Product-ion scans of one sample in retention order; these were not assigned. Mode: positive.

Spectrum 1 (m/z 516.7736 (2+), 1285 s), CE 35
508.0652:37 505.9597:27 500.1746:22 499.4384:31 498.3957:69 489.2840:9 480.9318:9 473.1975:15 471.8706:18 470.2321:16 469.2562:11 450.7043:9 443.5791:12 427.1121:8 420.2864:16 411.7934:9 384.1390:11 372.5699:9 354.2206:100 337.5001:12 324.1671:14 309.2834:8

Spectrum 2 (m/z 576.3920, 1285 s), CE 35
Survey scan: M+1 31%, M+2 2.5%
435.1327:8 414.4527:76 396.4181:50 273.2826:14 255.2179:100 227.1989:3 173.1542:5

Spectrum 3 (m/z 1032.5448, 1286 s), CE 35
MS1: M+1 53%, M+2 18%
1014.5492:3 900.4069:15 738.4060:8 576.3789:43 414.4399:100 399.3478:2 396.4211:43

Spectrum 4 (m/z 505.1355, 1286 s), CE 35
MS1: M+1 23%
489.4354:5 488.7721:5 487.9430:6 487.0414:57 486.1120:35 476.1422:5 459.0039:6 458.1811:12 445.1796:6 440.3512:5 424.2884:11 385.1346:5 381.4055:5 357.2512:5 355.3973:5 353.3362:6 343.1754:5 325.2930:39 323.2398:6 307.2688:8 181.0318:23 163.0332:100

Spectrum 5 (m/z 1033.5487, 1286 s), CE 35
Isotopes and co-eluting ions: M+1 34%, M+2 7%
901.4934:23 900.6296:3 871.4882:2 870.2618:2 739.3248:11 738.4608:10 598.2842:4 577.5072:63 576.3683:17 435.3584:5 415.4297:100 414.4193:96 396.3426:30 387.4049:3 378.9616:3 369.3969:2

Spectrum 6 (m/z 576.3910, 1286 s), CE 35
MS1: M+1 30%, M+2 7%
435.1850:17 414.3294:82 396.3431:57 386.4598:4 290.3548:3 273.3054:13 255.1772:100 199.1838:2

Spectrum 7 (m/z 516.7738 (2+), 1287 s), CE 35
507.3068:4 500.8782:4 499.2385:10 498.1946:24 490.3156:7 489.2073:5 435.7443:5 422.8049:5 412.3857:4 399.8649:5 397.2288:4 388.4798:4 355.0458:7 354.2051:100 353.5542:7 337.2682:5 336.5444:4 317.3835:6 309.2339:4 305.5749:5 283.8301:6 262.2348:4

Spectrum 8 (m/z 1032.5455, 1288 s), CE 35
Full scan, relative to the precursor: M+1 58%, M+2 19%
900.4656:15 738.4631:5 576.4169:36 558.3057:5 435.1346:3 414.4102:100 396.3956:36 368.4400:2

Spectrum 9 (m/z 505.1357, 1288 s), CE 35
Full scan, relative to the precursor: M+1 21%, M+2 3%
488.0660:19 486.9706:73 477.3056:9 467.2656:9 461.0952:11 459.0612:19 447.8846:9 445.0955:23 424.3620:10 414.7645:23 400.9218:7 384.9628:10 351.3724:13 342.9974:43 342.1772:9 325.0116:79 311.9739:8 307.2170:17 291.1384:10 269.9000:8 181.0996:25 163.1472:100

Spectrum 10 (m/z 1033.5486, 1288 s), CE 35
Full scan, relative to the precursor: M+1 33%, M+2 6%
1015.4210:2 901.4082:30 739.4338:7 577.5226:30 576.4263:22 559.3976:3 558.4420:2 436.3017:3 435.1279:5 415.4436:100 414.4150:78 400.1993:2 397.3043:35 396.3411:37 387.3967:3 386.0295:2 379.4271:3 368.9542:4

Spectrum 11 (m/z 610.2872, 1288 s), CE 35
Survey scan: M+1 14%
593.2990:4 592.3340:4 578.3521:33 577.1979:3 449.1981:96 448.2844:51 437.2224:13 436.1884:5 435.1926:3 398.2465:100 397.2510:45 369.2138:8 368.2097:4 366.2327:12 365.2035:5 337.1176:2 237.2192:5 236.1945:5 224.1492:3 196.0815:6 195.1478:16 174.2110:2

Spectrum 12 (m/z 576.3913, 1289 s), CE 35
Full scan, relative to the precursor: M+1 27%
558.2862:3 435.2781:14 414.3624:78 396.3241:56 386.4012:3 368.2943:3 273.2432:16 255.2160:100 234.1912:2 173.2062:4

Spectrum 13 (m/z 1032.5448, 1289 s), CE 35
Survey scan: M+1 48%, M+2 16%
1014.4944:2 900.4570:12 738.3119:7 576.4576:43 575.7767:2 435.3560:4 414.3344:100 396.4808:39 368.3814:2

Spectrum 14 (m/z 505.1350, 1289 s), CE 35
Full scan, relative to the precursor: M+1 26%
495.6524:43 493.3954:27 488.8637:16 487.1451:100 476.8031:18 475.4569:38 468.8419:18 459.3553:32 456.1956:11 452.0066:15 442.0128:13 423.9371:20 343.1826:34 342.4081:19 341.2307:13 328.9457:10 324.8770:77 312.9486:17 280.9148:10 252.1729:31 181.0629:14 163.1085:16

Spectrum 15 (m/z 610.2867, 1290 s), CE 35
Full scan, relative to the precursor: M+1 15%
593.2667:5 592.2835:5 578.2679:38 577.2714:2 449.1882:94 448.2162:53 437.2250:13 436.1706:7 435.2784:6 414.3203:3 398.2415:100 397.2349:45 369.3314:10 368.2509:5 366.2519:16 365.2783:7 349.3193:3 237.2204:5 236.2197:5 196.1201:7 195.1102:17 192.1539:3

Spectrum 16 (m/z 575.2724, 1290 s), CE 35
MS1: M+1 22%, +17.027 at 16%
558.5123:46 557.3613:67 556.4360:28 553.4609:32 530.7405:51 528.7363:25 510.8353:27 489.0273:49 484.9822:33 482.9740:34 471.0331:56 441.0909:88 434.3529:29 433.3846:31 430.0634:29 413.2126:100 412.1649:81 395.3215:25 386.9116:52 271.2400:33 255.2566:27 253.1967:58

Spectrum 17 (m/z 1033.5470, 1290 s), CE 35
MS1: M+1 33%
1015.6298:2 901.5214:23 900.7144:6 739.4999:13 738.6245:7 577.3774:46 576.4570:20 575.7296:3 559.4722:3 436.2853:4 435.3152:7 415.4009:100 414.3508:89 397.3728:32 396.3458:36 351.3830:3

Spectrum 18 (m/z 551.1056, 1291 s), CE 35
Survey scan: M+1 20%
533.0773:3 345.1542:2 303.0760:100

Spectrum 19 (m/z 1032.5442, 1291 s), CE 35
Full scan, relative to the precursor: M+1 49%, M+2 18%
900.4729:15 738.3740:2 576.3619:33 434.6986:3 414.4049:100 396.3931:44 368.4372:2

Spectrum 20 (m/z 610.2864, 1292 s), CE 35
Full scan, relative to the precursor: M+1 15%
593.2487:3 592.2406:4 578.1780:38 561.0399:2 449.2090:89 448.2090:45 437.2637:12 436.1352:8 435.2121:2 398.2343:100 397.2301:47 369.2645:8 368.2219:7 366.2422:13 365.2471:7 237.2046:4 236.1358:8 196.1555:6 195.1317:14

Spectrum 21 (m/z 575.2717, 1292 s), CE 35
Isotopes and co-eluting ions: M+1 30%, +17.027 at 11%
557.8235:25 556.8465:47 531.2095:17 529.1528:12 488.9007:50 485.1908:19 483.0988:17 471.9469:14 471.1257:69 453.1293:22 441.0569:100 430.3776:12 429.0571:26 415.0441:18 414.0824:14 413.1296:77 412.3781:34 399.0166:16 387.0101:49 348.9526:19 345.0615:24 251.0998:12

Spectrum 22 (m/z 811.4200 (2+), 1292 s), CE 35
1222.5128:6 1166.4783:5 1165.4830:17 1164.4731:5 1067.5948:3 1066.5017:5 1065.4905:3 995.4116:3 801.9055:3 794.4158:3 793.7371:6 788.9654:6 788.2893:14 736.9565:100 728.0988:5 723.0070:13 681.4484:3 680.4741:40 679.8059:8 667.0375:4 666.2109:12 308.3599:2

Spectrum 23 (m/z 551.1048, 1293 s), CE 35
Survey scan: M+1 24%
533.1458:2 345.1223:2 303.0798:100

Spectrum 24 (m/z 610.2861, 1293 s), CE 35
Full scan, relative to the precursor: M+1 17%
593.2731:3 592.2022:5 578.3035:37 577.2539:3 449.1799:100 448.2061:47 437.2622:10 436.2796:8 435.2448:4 414.3500:3 398.2585:100 397.1837:48 369.2562:10 368.1861:7 366.3490:13 365.3986:5 349.2516:2 237.2585:3 236.2745:7 224.1918:2 196.1100:7 195.0464:13

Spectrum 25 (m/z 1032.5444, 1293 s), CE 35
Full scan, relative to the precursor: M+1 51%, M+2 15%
1014.5629:3 900.4053:16 738.5291:6 576.4235:45 558.2769:4 417.2792:2 414.4092:100 396.4387:50 378.3782:2

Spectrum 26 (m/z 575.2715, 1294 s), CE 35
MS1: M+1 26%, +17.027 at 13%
563.2381:16 558.7079:19 557.0797:62 543.4824:16 535.3229:15 531.2285:15 489.0567:53 482.6998:18 470.9289:91 453.1136:46 443.2172:15 441.0424:97 429.2186:43 414.2413:20 413.2386:48 400.9911:17 399.1766:27 395.3486:17 387.1204:100 383.1834:19 375.2208:19 345.1635:16

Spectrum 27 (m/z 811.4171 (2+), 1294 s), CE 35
1222.5397:9 1166.6213:5 1165.5122:18 1164.4525:8 1066.4119:8 995.5375:4 994.4188:4 802.0508:4 794.3992:4 793.6224:11 789.0207:11 788.2663:15 737.4743:30 736.7585:100 727.9789:6 723.4678:7 722.8226:14 681.0052:15 680.2474:55 671.5247:4 666.8973:4 666.1623:14

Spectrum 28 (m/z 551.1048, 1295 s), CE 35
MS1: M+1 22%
533.1158:2 345.1880:3 303.0558:100

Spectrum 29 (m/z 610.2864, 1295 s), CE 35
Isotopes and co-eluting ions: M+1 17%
593.2731:4 592.2739:3 578.3002:30 577.6796:9 449.2493:100 448.2418:46 437.1846:11 436.2592:8 435.3180:3 434.3379:3 398.2720:98 397.2450:52 369.1953:9 368.1693:7 366.2069:12 365.2230:8 337.2794:3 237.2025:4 236.1814:7 196.1811:6 195.1271:17 174.1379:4

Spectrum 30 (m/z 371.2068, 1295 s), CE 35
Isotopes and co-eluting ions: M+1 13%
362.3025:4 354.0033:2 353.0999:20 343.0908:3 327.1213:5 319.8188:3 300.2928:2 296.3706:2 282.3072:3 279.1660:3 273.3238:4 261.1286:3 250.1571:3 249.2785:4 225.2508:4 209.1880:100 191.1406:17 164.9615:2 133.0707:10

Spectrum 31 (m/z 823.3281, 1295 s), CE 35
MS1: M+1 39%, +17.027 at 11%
807.9426:19 806.2423:21 805.2617:100 779.3145:73 777.5411:57 774.6748:18 774.0261:73 742.0385:19 726.3384:59 725.3360:16 717.7042:23 683.7315:13 639.2785:15 623.3458:15 553.4559:14 546.3760:12 538.0576:13 469.1641:29 370.8584:19 337.3186:24 324.3186:18 317.1758:13

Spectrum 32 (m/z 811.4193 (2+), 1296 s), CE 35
1222.4791:6 1166.5149:6 1165.4990:21 1164.4424:9 1066.5483:9 1065.4679:4 995.5016:4 994.3757:3 802.1347:4 794.2516:8 793.5057:4 789.0607:6 788.2741:15 737.4728:30 736.7770:100 728.1782:5 723.4725:4 722.7205:9 680.9309:10 680.2361:41 666.5484:10 665.9133:5

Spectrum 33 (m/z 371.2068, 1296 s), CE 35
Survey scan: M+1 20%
362.1113:21 354.1003:12 353.0143:37 343.3505:4 338.8801:6 329.3327:4 315.1249:6 311.2398:6 307.2661:8 296.2884:22 281.1643:6 279.2004:6 274.1562:6 267.2811:3 261.3090:5 251.2440:3 228.9933:5 209.0777:100 191.0602:40 148.8145:4 137.1405:6 122.0883:6

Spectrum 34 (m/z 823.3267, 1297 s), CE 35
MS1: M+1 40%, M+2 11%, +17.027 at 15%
814.4026:50 805.3329:100 787.1384:58 777.2343:29 753.8399:39 742.1901:22 739.8905:41 731.8558:26 726.2147:58 725.2748:35 717.6784:23 689.4410:16 661.4488:62 630.2869:18 574.1418:18 555.0075:25 553.5511:58 469.1702:30 468.0092:19 453.2263:23 434.8831:19 261.2433:20

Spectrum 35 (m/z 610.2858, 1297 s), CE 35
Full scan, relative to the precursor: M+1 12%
593.3137:4 592.3287:5 578.1928:35 449.2264:87 448.2171:41 437.2657:12 436.1501:7 435.2547:3 398.3287:100 397.2798:46 369.2736:9 368.2505:6 366.1620:12 365.1976:6 337.2797:3 237.2559:3 236.2602:6 224.2678:2 196.2187:6 195.0695:12 174.0144:3

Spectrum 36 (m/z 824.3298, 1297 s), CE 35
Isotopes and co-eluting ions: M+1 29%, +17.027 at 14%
807.3822:38 806.2944:100 792.2632:45 780.4332:16 778.3932:44 764.4283:13 763.3047:13 762.5031:17 753.5125:30 743.6071:31 728.2609:20 725.1746:30 695.0895:31 661.9334:38 648.0259:12 601.4548:17 598.3167:13 528.3124:15 501.1772:15 470.4031:36 458.8214:34 378.2068:16

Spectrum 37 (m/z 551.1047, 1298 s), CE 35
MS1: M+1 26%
533.1516:3 303.1456:100

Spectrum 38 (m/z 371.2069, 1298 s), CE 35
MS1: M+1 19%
352.9461:16 351.3650:3 329.0111:3 328.1515:2 327.2259:2 325.3400:3 290.2887:8 280.7491:4 279.2563:7 208.9822:100 191.1118:42 181.1010:2 133.0937:47 115.0836:2

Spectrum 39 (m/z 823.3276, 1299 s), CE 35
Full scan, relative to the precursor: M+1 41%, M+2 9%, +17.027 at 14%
806.1972:11 805.3143:100 801.8360:21 786.8930:39 780.3249:34 775.1677:49 742.5224:25 719.1953:26 683.4304:15 682.5052:11 669.5956:40 661.4794:13 649.3058:21 643.1400:23 631.3187:32 523.3639:16 473.3726:19 467.1181:11 459.1414:13 445.3352:15 417.2926:16 337.1880:11

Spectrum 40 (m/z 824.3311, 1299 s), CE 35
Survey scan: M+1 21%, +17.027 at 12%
815.9715:52 806.7721:16 806.1581:34 797.3568:40 792.3874:15 788.4896:18 780.2935:13 778.6124:11 750.8313:66 742.3102:23 741.3445:23 705.2092:100 662.2016:24 646.1931:19 624.6013:31 619.5519:26 602.3646:19 595.3929:12 591.8359:23 476.9217:14 467.3821:18 422.2386:14

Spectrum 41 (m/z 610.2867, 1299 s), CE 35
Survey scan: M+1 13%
593.2601:3 592.3525:5 578.2333:42 449.1811:100 448.1730:44 437.1142:15 436.2090:8 435.3835:4 414.2079:2 398.2981:98 397.1884:42 369.2702:11 368.3166:6 366.2923:14 365.2537:7 336.3790:3 237.1799:4 236.2448:8 224.1475:2 196.1354:7 195.0363:13 174.0752:2

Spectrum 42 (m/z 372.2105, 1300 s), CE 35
363.7522:15 362.7538:25 355.0189:44 354.1280:100 344.0336:6 340.1376:8 336.1856:15 327.2144:21 326.1767:18 308.3628:6 298.2833:6 295.0400:9 282.7355:11 266.2530:5 255.7704:9 249.2410:9 210.1277:98 209.0214:23 191.1257:32 187.1602:14 165.0053:9 133.1611:26

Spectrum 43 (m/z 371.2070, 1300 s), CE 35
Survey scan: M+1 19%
356.2971:11 353.2253:100 350.6839:19 343.2080:30 341.2762:16 340.3869:11 339.1064:12 330.9510:9 327.3688:13 325.0284:10 323.2054:15 317.0085:10 310.8892:9 297.1987:9 296.1588:14 250.3126:10 221.1707:10 208.9824:88 191.1055:47 137.1837:21 133.1780:68 131.0415:13

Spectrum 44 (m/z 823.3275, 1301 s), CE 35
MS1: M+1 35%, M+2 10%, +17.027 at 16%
812.0368:90 805.3248:100 800.6728:37 795.3120:15 790.6227:11 786.8734:11 741.8404:18 682.3891:14 675.2772:15 661.1498:20 640.1531:13 625.4089:11 616.3525:25 613.3069:28 601.3127:15 585.2823:42 503.7150:25 481.4398:10 479.1253:17 451.4352:20 389.1569:11 372.3143:12

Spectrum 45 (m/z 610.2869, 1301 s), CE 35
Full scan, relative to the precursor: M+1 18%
593.3623:5 592.2893:3 578.2626:34 577.2482:3 449.1832:100 448.2583:54 437.2331:12 436.1679:10 435.3357:4 399.2691:3 398.3016:98 397.2593:49 369.3248:12 368.2686:6 366.2518:12 365.1960:8 349.2501:3 237.1580:5 236.1568:6 224.2066:3 196.1571:8 195.1406:14

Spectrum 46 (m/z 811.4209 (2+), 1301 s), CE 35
1223.4923:3 1222.5200:7 1221.4091:3 1166.5059:4 1165.5692:17 1164.5242:11 1066.4337:9 1065.4287:5 995.4373:4 802.1299:4 793.6016:9 789.0760:11 788.2570:22 737.4803:31 736.7719:100 728.1733:5 723.5388:4 722.7944:12 681.0275:14 680.2044:51 666.9796:5 666.1747:14

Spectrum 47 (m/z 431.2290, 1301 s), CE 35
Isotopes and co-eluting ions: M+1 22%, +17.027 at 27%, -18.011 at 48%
421.4295:4 414.4873:4 413.2832:27 412.3580:11 406.7036:3 404.1932:4 394.8185:4 389.1623:8 367.1879:4 349.8439:6 315.1824:16 298.0671:3 290.9710:5 273.0710:7 237.1064:4 234.1854:19 217.1615:69 216.1653:100 215.2173:3 176.9616:3 176.1449:8 158.9487:9

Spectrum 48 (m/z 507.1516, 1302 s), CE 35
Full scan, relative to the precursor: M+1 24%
497.7363:8 489.1562:74 471.0815:31 463.1852:12 461.1333:13 458.8385:11 447.3977:11 426.0708:13 402.7433:14 376.0999:10 365.3794:8 359.8987:8 344.7152:15 342.2519:8 327.3083:12 324.9625:100 291.0654:16 283.1397:8 273.1884:9 265.1169:21 181.1516:15 163.1564:83

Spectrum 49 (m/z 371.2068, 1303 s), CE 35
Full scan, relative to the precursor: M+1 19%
362.8366:31 356.2625:10 353.2812:100 344.2916:21 339.0459:5 335.7477:5 329.1020:22 325.0370:11 324.1243:9 311.1706:9 301.1371:8 296.2101:19 261.2757:23 252.0773:7 238.8751:6 231.9579:5 229.1573:13 213.1000:4 208.9370:24 203.0020:5 191.1068:19 178.1704:7

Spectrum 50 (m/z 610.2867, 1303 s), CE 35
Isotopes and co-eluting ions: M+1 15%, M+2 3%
593.3077:3 592.2139:3 578.2233:43 561.1846:3 449.1971:96 448.1962:56 437.2336:13 436.2316:7 435.2242:4 398.2172:100 397.2139:50 369.2261:9 368.2490:6 366.3381:11 365.2300:7 349.1087:3 337.2956:3 237.2783:4 236.2292:7 196.0886:6 195.1028:16 174.1871:3

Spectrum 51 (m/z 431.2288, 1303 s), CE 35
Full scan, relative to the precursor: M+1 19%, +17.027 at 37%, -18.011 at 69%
415.0584:6 414.1706:3 413.3224:10 403.7692:5 386.2186:8 371.0696:4 339.2372:6 329.1809:4 315.2100:13 305.0260:3 299.2783:5 273.0586:8 243.1751:3 217.2623:84 216.1357:100 187.0951:6 175.9844:4 163.9721:3 163.1772:3 160.1299:8 158.9923:13 130.0001:5

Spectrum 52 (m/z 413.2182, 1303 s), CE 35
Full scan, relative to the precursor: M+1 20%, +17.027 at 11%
405.0050:10 403.7734:19 397.7213:10 397.0279:9 394.9032:40 382.2155:22 381.4541:15 368.1335:12 367.4383:11 359.2420:22 353.8961:14 351.0299:11 344.9924:100 343.9789:45 342.0635:23 330.7423:14 323.1766:18 301.1757:10 274.2502:14 272.2397:16 255.2479:10 251.1049:10

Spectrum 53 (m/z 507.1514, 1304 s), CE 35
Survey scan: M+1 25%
498.3836:6 490.2765:7 489.2868:73 475.1833:6 471.1570:9 461.9305:10 387.1801:13 344.9875:32 342.1467:15 327.2669:12 325.1841:75 307.0417:11 300.0197:6 291.1198:23 272.9023:7 265.1588:34 249.0217:6 231.1869:11 213.1963:6 181.1067:23 163.1154:100 145.0932:8

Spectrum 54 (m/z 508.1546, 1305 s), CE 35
499.1922:19 491.0987:17 490.1558:100 482.7677:29 480.2182:33 472.4351:17 411.1631:38 402.9689:46 344.2213:24 326.1683:23 313.3147:15 309.9928:15 302.2408:15 294.1805:15 292.1317:18 274.9851:20 266.0667:22 191.1888:17 182.1552:22 181.1732:18 166.1885:14 164.1184:38

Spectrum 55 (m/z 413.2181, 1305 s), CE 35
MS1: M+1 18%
403.8587:28 395.1923:100 394.3729:35 393.4599:18 391.2339:36 384.3819:31 382.3685:24 381.3531:91 375.7270:26 368.0113:37 355.2651:38 344.9661:93 343.9301:45 330.3239:21 304.8566:28 301.2239:21 280.7103:26 247.2033:27 234.2128:16 227.1010:14 213.2097:14 206.2271:20

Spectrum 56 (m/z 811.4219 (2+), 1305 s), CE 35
1223.5601:3 1222.5259:10 1166.4985:4 1165.5549:18 1164.6355:10 1066.3997:7 1065.4281:4 995.4756:5 994.4575:3 802.1154:3 794.0261:9 793.1293:5 789.5185:2 788.4922:22 737.4666:36 736.7761:100 727.6896:4 722.9800:17 681.0262:17 680.2490:48 667.1014:6 666.2123:15

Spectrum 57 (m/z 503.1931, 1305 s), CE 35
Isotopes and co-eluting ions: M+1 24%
485.1014:3 458.1385:5 341.0439:15 325.0918:31 323.1123:100 311.1731:25 291.2227:8 217.1216:3 201.1525:4 199.0569:2 187.1019:2 179.0905:2 175.0806:29 163.0978:12 161.0870:9

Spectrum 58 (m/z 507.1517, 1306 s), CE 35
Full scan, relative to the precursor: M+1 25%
489.0861:43 471.0369:8 453.3879:9 415.7411:10 376.1925:21 345.0905:31 343.2323:8 334.7157:14 327.2422:17 324.9945:84 291.2783:28 289.3209:7 283.0791:10 273.1531:20 265.1865:28 260.9185:8 249.1835:10 247.0439:17 231.2396:7 181.0461:19 163.1520:100 145.1206:7

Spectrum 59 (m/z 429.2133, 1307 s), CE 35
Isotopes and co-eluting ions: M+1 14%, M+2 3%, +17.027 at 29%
420.4564:24 413.7210:18 412.1348:13 411.2128:100 387.2502:9 383.0338:35 370.0907:16 368.9385:17 336.6833:12 336.0309:14 308.2712:12 303.2826:8 299.1844:10 282.1711:13 274.9379:32 267.2114:15 265.2891:8 249.1007:12 186.1370:11 180.1044:9 177.0575:8 139.1040:9

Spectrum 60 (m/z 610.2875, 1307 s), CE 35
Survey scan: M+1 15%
593.3196:5 592.1913:5 578.2685:32 561.1913:3 449.1752:96 448.1971:46 437.2341:15 436.1687:7 435.3287:4 398.2355:100 397.2017:45 381.2704:2 369.2252:10 368.1942:5 366.2294:13 365.2215:6 237.1065:4 236.1336:7 225.2509:2 196.1288:6 195.0850:15 174.1028:3

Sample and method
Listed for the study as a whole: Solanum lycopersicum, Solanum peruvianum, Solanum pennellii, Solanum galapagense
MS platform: LTQ-FT (Thermo Fisher Scientific)
Sample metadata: organism: Solanum habrochaites; cultivar: LA1777; tissue: fruit
Data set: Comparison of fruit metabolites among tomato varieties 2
